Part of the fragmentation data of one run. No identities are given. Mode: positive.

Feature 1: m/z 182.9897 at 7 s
strong (>30%): 97.974 113.968 118.947
medium (5-30%): 131.979 136.958 115.983 116.977 159.974 114.970 141.961

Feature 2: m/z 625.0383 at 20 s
strong (>30%): 622.030
medium (5-30%): 623.032 540.007
weak (<5%): 477.990 558.016 475.996 393.974 455.989

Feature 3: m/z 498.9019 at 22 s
strong (>30%): 219.086 191.045 191.080
medium (5-30%): 177.029 80.954 206.897 256.821 203.057 200.047 90.982

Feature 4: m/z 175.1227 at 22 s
strong (>30%): 70.072 130.102
medium (5-30%): 116.074 175.123 158.096 71.075 73.070
weak (<5%): 71.056

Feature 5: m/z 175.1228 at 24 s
strong (>30%): 70.071 130.102
medium (5-30%): 116.076 175.121 98.066 71.075
weak (<5%): 71.056 131.108 158.098 68.056

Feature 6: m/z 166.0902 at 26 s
strong (>30%): 120.085 103.059
medium (5-30%): 121.089 105.050 91.059 104.063
weak (<5%): 93.075 79.060 95.054 77.045

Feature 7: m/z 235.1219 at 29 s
strong (>30%): 110.076 235.122
medium (5-30%): 162.107 83.066 207.126 217.111 111.079 70.071
weak (<5%): 86.102 177.028

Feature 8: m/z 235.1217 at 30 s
strong (>30%): 110.076 235.122
medium (5-30%): 162.107 82.061 217.112 111.078 154.076 207.127 166.068 95.066

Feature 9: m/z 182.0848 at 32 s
strong (>30%): 91.059 136.080 119.054 123.048 95.054
medium (5-30%): 110.076 107.054 105.050 92.062 124.051

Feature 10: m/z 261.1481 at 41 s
strong (>30%): 86.102 132.106
medium (5-30%): 130.055 110.077 84.050 84.087 147.082 133.112 87.106
weak (<5%): 147.055

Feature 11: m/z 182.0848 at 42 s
strong (>30%): 91.060 119.053 136.080 123.049 95.054
medium (5-30%): 107.054 105.050 92.064 110.076 147.048

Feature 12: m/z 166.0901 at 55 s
strong (>30%): 120.085 103.059
medium (5-30%): 105.050 121.088 91.059 93.075 104.062
weak (<5%): 79.060 95.054 77.044

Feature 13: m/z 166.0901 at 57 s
strong (>30%): 120.085 103.059
medium (5-30%): 105.049 121.088 104.062 91.059 93.075
weak (<5%): 79.060 95.054 77.044

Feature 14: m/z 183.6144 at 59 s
strong (>30%): 110.076
medium (5-30%): 83.066 93.050 111.078 86.102 91.059 70.072
weak (<5%): 136.081 156.082 81.049

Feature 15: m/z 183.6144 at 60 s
strong (>30%): 110.076
medium (5-30%): 83.066 93.049 86.102 91.060 136.079 70.071 111.079
weak (<5%): 95.057 123.047

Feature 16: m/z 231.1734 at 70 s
strong (>30%): 86.102
medium (5-30%): 70.072 69.076 116.078 72.088 87.104
weak (<5%): 84.049

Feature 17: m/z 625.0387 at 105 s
strong (>30%): 622.029
medium (5-30%): 623.032 540.007
weak (<5%): 477.990 558.017 475.995 393.971

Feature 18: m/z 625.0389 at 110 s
strong (>30%): 622.029
medium (5-30%): 623.032 540.006
weak (<5%): 477.989 558.016 475.994

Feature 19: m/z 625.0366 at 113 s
strong (>30%): 622.029
medium (5-30%): 623.032 540.006
weak (<5%): 477.990 558.016 475.994

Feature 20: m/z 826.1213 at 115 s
strong (>30%): 622.029
medium (5-30%): 188.074 205.101 623.035
weak (<5%): 206.103 189.076 644.007 146.063 621.917 540.008

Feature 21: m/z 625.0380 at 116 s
strong (>30%): 622.029
medium (5-30%): 623.033 540.007
weak (<5%): 477.990 558.016 475.995 393.971

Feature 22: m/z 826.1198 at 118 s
strong (>30%): 622.029 188.074
medium (5-30%): 205.099 623.033
weak (<5%): 189.079 624.030

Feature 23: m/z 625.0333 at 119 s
strong (>30%): 622.029
medium (5-30%): 623.032 540.006
weak (<5%): 477.990 558.016 475.994

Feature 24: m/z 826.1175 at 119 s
strong (>30%): 622.029 188.074
medium (5-30%): 205.101 623.032
weak (<5%): 189.074 644.013 206.099 624.033 621.891

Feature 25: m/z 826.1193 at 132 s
strong (>30%): 622.029
medium (5-30%): 188.074 205.101 623.032
weak (<5%): 189.077 624.039 206.104 146.064

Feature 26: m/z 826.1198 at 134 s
strong (>30%): 622.029 188.074
medium (5-30%): 205.100 623.031
weak (<5%): 189.078 206.105 624.036

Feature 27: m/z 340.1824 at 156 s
strong (>30%): 110.076 155.097 266.126 323.147 305.137
medium (5-30%): 288.111 70.072 147.080 130.053 249.101

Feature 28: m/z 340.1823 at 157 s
strong (>30%): 110.076 155.097 266.128 323.148
medium (5-30%): 305.138 288.112 70.071 249.101 147.081 130.054

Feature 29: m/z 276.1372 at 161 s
strong (>30%): 120.085
medium (5-30%): 231.116 186.097 110.076 121.089 86.104 130.069 72.088 91.058 84.047

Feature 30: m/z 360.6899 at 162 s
strong (>30%): 110.076 129.107 116.076
medium (5-30%): 84.050 84.087 176.122 166.064 226.122 86.102 235.122

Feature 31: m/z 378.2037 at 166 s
strong (>30%): 136.080
medium (5-30%): 116.075 235.146 137.083 70.072
weak (<5%): 271.075 110.076 236.149 72.088 221.109

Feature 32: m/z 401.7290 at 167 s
strong (>30%): 244.131 136.080 147.081 129.106 299.210 84.086 181.138 70.071 233.131 130.054

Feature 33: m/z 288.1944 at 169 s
strong (>30%): 86.102 129.106
medium (5-30%): 118.091 175.112 143.123 116.075 171.116 69.077 72.087 87.104

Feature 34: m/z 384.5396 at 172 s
strong (>30%): 110.076 215.142 266.128 155.092 70.071 127.091 259.138 363.180
medium (5-30%): 235.122 101.075

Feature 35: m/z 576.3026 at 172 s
strong (>30%): 314.174 217.122 266.127 363.179 235.122
medium (5-30%): 428.215 315.167 500.237 110.076 155.097

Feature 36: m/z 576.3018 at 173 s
strong (>30%): 314.173 217.124 363.179 266.128 428.215
medium (5-30%): 235.121 110.076 155.096 315.169 331.162

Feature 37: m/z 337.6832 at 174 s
strong (>30%): 244.132 147.081 143.122 233.132 70.072 136.080 130.054
medium (5-30%): 72.087 227.105 261.126

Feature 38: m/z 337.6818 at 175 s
strong (>30%): 244.132 143.122 147.081 70.071 136.080 233.131 130.054 227.106
medium (5-30%): 72.087 261.126

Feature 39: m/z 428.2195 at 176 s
strong (>30%): 269.109 110.076 397.167 380.173 70.072 217.122 302.147 363.181 166.063 101.076

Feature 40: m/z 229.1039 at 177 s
strong (>30%): 181.100 125.075
medium (5-30%): 153.107 182.103 70.071
weak (<5%): 183.096 126.079 84.048 110.077

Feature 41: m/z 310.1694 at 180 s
strong (>30%): 244.169 147.116 70.071 120.085 129.107 84.086
medium (5-30%): 130.090 104.058 217.136 251.124

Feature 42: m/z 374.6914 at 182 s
strong (>30%): 244.169 167.086 147.117 185.096
medium (5-30%): 217.137 70.071 129.107 243.091 130.091 233.099

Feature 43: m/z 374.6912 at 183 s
strong (>30%): 244.169 167.085 147.117 185.096 217.136
medium (5-30%): 70.072 233.098 129.107 130.091 120.085

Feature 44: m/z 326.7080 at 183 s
strong (>30%): 244.132 147.080 169.137 70.071 185.168 130.054 86.102
medium (5-30%): 213.162 227.106 72.087

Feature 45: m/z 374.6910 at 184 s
strong (>30%): 244.169 167.085 185.096 147.117 217.137
medium (5-30%): 70.071 233.099 130.091 129.107 120.085

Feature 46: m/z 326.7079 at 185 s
strong (>30%): 244.132 147.081 169.137 185.169 70.071 130.054 86.102 213.163 72.087
medium (5-30%): 227.104

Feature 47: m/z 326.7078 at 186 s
strong (>30%): 244.132 147.081 169.138 70.072 185.169 130.054 86.102
medium (5-30%): 213.163 72.087 227.106

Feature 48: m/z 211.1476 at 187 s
strong (>30%): 154.078 211.148 138.132 183.153 70.071
medium (5-30%): 98.065 86.102 114.096 155.158 153.070

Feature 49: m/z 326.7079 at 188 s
strong (>30%): 244.132 147.081 70.072 169.138 185.168 130.054 86.102 72.087 227.106 213.163

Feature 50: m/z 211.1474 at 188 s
strong (>30%): 154.078 211.149 138.131 70.072 98.065 183.154 114.096
medium (5-30%): 86.102 155.158 153.070

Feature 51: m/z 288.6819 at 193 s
strong (>30%): 110.076 223.158 178.137
medium (5-30%): 116.075 251.154 70.071 86.102 224.161 111.079 179.141

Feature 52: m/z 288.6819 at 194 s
strong (>30%): 110.076 223.159 178.138
medium (5-30%): 116.075 251.153 70.071 86.102 179.140 111.078
weak (<5%): 138.071

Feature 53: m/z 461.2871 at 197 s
strong (>30%): 263.142 360.193 229.158 169.138
medium (5-30%): 70.071 197.132 361.198 110.077 264.145 223.159

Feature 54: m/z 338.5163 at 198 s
strong (>30%): 110.076 244.168
medium (5-30%): 129.106 147.117 70.072 239.115 120.085 116.076 130.090 84.085

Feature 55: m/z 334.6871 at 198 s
strong (>30%): 201.127 167.086 212.107 70.071 229.156 156.107 86.102
medium (5-30%): 110.076 125.075 141.107

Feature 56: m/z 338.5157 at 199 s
strong (>30%): 110.076 244.169
medium (5-30%): 70.071 129.106 147.116 84.086 130.092 217.137 120.086 226.156

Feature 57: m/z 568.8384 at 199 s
strong (>30%): 230.117
medium (5-30%): 226.122 468.247 339.205 213.090 231.119 70.071 129.107 133.065 469.249

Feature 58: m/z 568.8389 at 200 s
strong (>30%): 230.116 226.122
medium (5-30%): 468.246 339.205 213.090 231.119 70.071 129.106 133.065 469.250

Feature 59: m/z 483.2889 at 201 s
strong (>30%): 215.143
medium (5-30%): 183.153 70.072 211.147 308.199 409.244 86.101 195.116 216.145 312.195

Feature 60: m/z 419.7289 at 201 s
strong (>30%): 155.086 230.117 217.137 183.153 337.225 70.071 245.131 213.090
medium (5-30%): 252.136 399.204

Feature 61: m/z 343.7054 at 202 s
strong (>30%): 214.133 70.071 169.112 229.158 186.139 112.092 197.107
medium (5-30%): 155.086 127.091 157.112

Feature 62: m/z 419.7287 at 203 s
strong (>30%): 155.086 230.117 217.137 183.153 337.225 70.072 252.137 245.132
medium (5-30%): 213.091 399.204

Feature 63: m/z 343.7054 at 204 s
strong (>30%): 214.133 70.072 169.113 186.138 112.091
medium (5-30%): 197.106 229.158 155.086 127.091 217.136

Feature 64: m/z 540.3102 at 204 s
strong (>30%): 215.142 200.143
medium (5-30%): 155.122 308.200 537.305 86.102 70.072 409.245 183.116 183.154

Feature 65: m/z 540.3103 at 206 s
strong (>30%): 215.142 200.142
medium (5-30%): 155.122 308.199 183.116 537.306 86.102 141.106 211.146 183.152

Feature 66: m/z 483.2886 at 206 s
strong (>30%): 215.142 183.154 211.148
medium (5-30%): 70.071 391.241 216.145 86.102 308.200 312.198 212.147

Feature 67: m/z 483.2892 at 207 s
strong (>30%): 215.143
medium (5-30%): 70.071 211.150 308.200 183.153 216.145 86.101 84.051 409.243 101.077

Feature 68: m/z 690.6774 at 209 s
strong (>30%): 428.216 331.163 485.243
medium (5-30%): 120.085 397.166 323.172 226.122 429.214 269.108 673.344

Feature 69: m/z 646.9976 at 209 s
strong (>30%): 428.215 331.163 266.128 363.182 120.086 226.123 468.248
medium (5-30%): 70.071 323.173 429.220

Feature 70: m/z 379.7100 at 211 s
strong (>30%): 217.137 70.071 245.131 171.117 143.123
medium (5-30%): 227.104 72.087 199.111 268.168 229.121

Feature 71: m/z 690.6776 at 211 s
strong (>30%): 428.216 249.101 331.164 120.085 183.153 229.160 211.148 326.210 226.122 362.183

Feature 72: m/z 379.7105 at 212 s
strong (>30%): 217.137 70.072 245.132 227.106 199.112 171.117 72.086 143.121
medium (5-30%): 120.085 268.169

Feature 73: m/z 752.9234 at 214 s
strong (>30%): 215.142 340.163
medium (5-30%): 453.248 653.365 344.184 638.351 226.121 654.366 635.350 216.145

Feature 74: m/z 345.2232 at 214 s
strong (>30%): 110.076 223.159 251.154 178.138
medium (5-30%): 70.071 166.065 229.158 116.075 86.102 138.071

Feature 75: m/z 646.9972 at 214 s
strong (>30%): 229.160 428.215 120.086 363.180 331.166 266.127 344.183 616.834 226.120 323.175

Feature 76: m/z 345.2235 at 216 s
strong (>30%): 110.076 223.158 251.154 178.138 70.071
medium (5-30%): 229.157 166.064 234.127 116.075 206.132

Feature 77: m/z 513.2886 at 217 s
strong (>30%): 245.117 342.184 171.153 455.267
medium (5-30%): 217.137 120.085 70.072 427.272 472.293 195.116

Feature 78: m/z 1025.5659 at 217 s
strong (>30%): 827.430 1025.567 828.433 781.461
medium (5-30%): 583.324 782.464 829.436 584.327 455.267 653.402

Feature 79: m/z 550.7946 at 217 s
strong (>30%): 230.117 337.226 136.080
medium (5-30%): 155.085 365.221 217.137 183.153 235.147 252.137 70.072

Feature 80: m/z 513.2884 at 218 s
strong (>30%): 245.118 342.183 171.153 455.266
medium (5-30%): 120.085 217.136 70.071 427.272 472.292 195.116

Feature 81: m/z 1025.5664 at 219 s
strong (>30%): 827.430 1025.567 828.433 781.461 583.324
medium (5-30%): 782.463 829.436 455.266 584.328 653.403

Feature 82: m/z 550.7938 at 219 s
strong (>30%): 230.117 337.226 136.080
medium (5-30%): 155.085 183.153 217.137 235.146 245.132 365.219 252.138

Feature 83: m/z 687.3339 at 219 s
strong (>30%): 229.158
medium (5-30%): 217.085 212.105 534.221 440.252 230.160 70.072 288.122 167.086 309.148

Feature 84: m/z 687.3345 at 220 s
strong (>30%): 229.157 217.085
medium (5-30%): 534.221 212.106 230.159 70.071 167.085 440.258 428.216 288.121

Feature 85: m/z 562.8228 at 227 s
strong (>30%): 455.266 171.153 342.183 344.184 227.106 199.111 245.130 472.294 217.136 120.085

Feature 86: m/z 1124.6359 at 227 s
strong (>30%): 926.499 1124.635 927.502 781.462 583.325
medium (5-30%): 782.464 928.505 584.328 455.267 472.242

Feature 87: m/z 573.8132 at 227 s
strong (>30%): 474.747 475.246 171.153 426.219 70.072
medium (5-30%): 199.148 426.726 475.748 72.086 172.156

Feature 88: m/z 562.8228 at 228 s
strong (>30%): 171.153 455.267 342.183 227.106 344.184 199.111 245.130 472.293 427.273 217.137

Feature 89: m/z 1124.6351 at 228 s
strong (>30%): 926.500 1124.634 781.461 927.501 583.325
medium (5-30%): 782.464 928.506 584.329 455.266 472.242

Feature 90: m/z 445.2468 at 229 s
strong (>30%): 136.080 229.157 245.131 155.084 217.138
medium (5-30%): 235.146 286.177 383.229 263.142 183.150

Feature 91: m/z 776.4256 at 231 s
strong (>30%): 245.117
medium (5-30%): 725.418 583.322 230.116 331.165 296.199 355.162 395.263 455.268 626.347

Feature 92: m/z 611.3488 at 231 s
strong (>30%): 245.116
medium (5-30%): 296.198 583.320 342.183 197.132 455.266 169.137 246.118 584.319 395.268

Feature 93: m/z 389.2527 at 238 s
strong (>30%): 389.253
medium (5-30%): 387.237 184.079 188.148
weak (<5%): 183.094 229.107 277.155

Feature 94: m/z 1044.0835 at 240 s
strong (>30%): 245.116 827.428
medium (5-30%): 583.325 828.436 584.330 455.266 1032.619 373.177 246.117 342.184

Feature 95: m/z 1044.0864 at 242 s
strong (>30%): 245.116 827.429
medium (5-30%): 583.325 828.437 373.173 584.328 246.119 1032.609 342.187 355.162

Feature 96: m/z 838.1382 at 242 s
strong (>30%): 245.116 583.326
medium (5-30%): 653.358 455.265 827.430 340.162 584.328 342.183 246.119 453.249

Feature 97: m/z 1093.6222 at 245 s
strong (>30%): 344.183 926.498
medium (5-30%): 583.325 927.501 345.188 227.107 199.111 584.332 1032.613 928.507

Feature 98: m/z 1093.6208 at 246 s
strong (>30%): 344.185 926.497 583.325
medium (5-30%): 927.502 227.105 345.187 1033.612 472.246 584.328 229.119

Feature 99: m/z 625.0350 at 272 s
strong (>30%): 622.029
medium (5-30%): 623.032 540.006
weak (<5%): 477.989 558.017 475.995

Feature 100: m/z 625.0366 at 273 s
strong (>30%): 622.029
medium (5-30%): 623.032 540.006
weak (<5%): 558.016 477.990 475.995 393.971

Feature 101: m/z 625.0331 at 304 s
strong (>30%): 622.029
medium (5-30%): 623.032 540.006
weak (<5%): 477.990 558.017 475.995 455.988

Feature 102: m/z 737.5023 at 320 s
strong (>30%): 737.502

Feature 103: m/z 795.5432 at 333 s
strong (>30%): 795.546

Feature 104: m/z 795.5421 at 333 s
strong (>30%): 795.544

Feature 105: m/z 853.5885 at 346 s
strong (>30%): 853.588
weak (<5%): 853.449

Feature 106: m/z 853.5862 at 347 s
strong (>30%): 853.587
weak (<5%): 164.938

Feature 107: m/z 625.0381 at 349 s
strong (>30%): 622.030
medium (5-30%): 623.033 540.008
weak (<5%): 477.991 558.020 475.994

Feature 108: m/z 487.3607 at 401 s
strong (>30%): 487.361
medium (5-30%): 485.112

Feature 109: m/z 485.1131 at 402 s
strong (>30%): 485.110
medium (5-30%): 89.066

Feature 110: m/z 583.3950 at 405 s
strong (>30%): 583.394
medium (5-30%): 558.017 368.356
weak (<5%): 369.362 311.298 175.133

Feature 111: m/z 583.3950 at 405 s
strong (>30%): 583.395
medium (5-30%): 368.353 558.014 369.355 311.296
weak (<5%): 123.122

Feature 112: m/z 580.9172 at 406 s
strong (>30%): 368.358
medium (5-30%): 123.122 369.358 311.294

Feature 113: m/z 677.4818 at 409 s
strong (>30%): 677.481

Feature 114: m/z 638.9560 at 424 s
strong (>30%): 175.137 117.095 389.252

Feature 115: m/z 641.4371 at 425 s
strong (>30%): 641.436
weak (<5%): 117.095 175.136 162.913

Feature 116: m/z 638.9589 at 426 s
strong (>30%): 175.137 117.096 233.184

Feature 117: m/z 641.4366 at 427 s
strong (>30%): 641.435
weak (<5%): 117.095 621.427 175.137

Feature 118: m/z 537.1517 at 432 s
strong (>30%): 355.073 223.067 285.012 282.282 299.064 356.073 225.046
medium (5-30%): 224.067 357.071 286.014

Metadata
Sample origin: Staphylococcus aureus
MS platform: maXis
Study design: Untargeted metabolomics of Staphylococcus aureus grown in cation-adjusted Mueller-Hinton broth (CA-MHB) as part of an antimicrobial resistance metabolomics project.
Preparation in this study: Untargeted reversed-phase C18 HRLC-MS/MS on a maXis instrument.
This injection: method: RP-C18 untargeted HRLC-MS/MS, maXis; medium: CA-MHB
Study: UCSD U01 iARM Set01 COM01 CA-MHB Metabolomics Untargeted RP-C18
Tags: UCSD U01
